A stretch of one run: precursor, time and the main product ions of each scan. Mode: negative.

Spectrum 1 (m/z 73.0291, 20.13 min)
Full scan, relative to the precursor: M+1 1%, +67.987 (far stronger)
major: 73.0291
minor: 67.9505,52.9741

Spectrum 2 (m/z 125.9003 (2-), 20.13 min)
major: 125.8999

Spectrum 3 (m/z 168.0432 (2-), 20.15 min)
major: 78.9587
minor: 168.0432

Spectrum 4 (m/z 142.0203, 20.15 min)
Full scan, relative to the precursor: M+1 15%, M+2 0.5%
major: 60.0167,59.0133
minor: 142.0202,80.9630,78.9587

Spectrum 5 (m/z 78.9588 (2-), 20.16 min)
major: 78.9587

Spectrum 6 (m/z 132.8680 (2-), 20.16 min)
major: 132.8679
minor: 115.0038,71.0134

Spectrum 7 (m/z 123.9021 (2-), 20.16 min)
major: 123.9021
minor: 79.9572

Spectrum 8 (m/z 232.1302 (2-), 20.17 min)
major: 232.1303,202.1199,158.1300,145.0983,59.0133
minor: 214.1195,187.9887,78.9587,73.0404

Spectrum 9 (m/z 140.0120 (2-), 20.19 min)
major: 78.9587
minor: 140.0119,59.0133

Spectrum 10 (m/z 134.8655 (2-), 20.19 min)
major: 134.8654
minor: 75.0084

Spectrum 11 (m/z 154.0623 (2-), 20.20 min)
major: 154.0623,137.0357,93.0457,78.9588
minor: 136.0517,118.0411,110.0724,109.0407,108.0568,96.9696,81.0455,80.0376,72.0087,67.0296

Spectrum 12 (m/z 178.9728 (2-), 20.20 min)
major: 96.9696,78.9587

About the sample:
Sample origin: Mus musculus
Acquired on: Thermo Exactive Plus Orbitrap
Study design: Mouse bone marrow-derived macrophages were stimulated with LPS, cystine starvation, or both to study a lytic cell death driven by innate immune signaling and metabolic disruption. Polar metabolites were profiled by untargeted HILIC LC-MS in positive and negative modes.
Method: HILIC, negative mode
Time: 9 h
Treatment: cystine starvation plus LPS
Genotype: wild type
Material: bone marrow-derived macrophages
Dataset: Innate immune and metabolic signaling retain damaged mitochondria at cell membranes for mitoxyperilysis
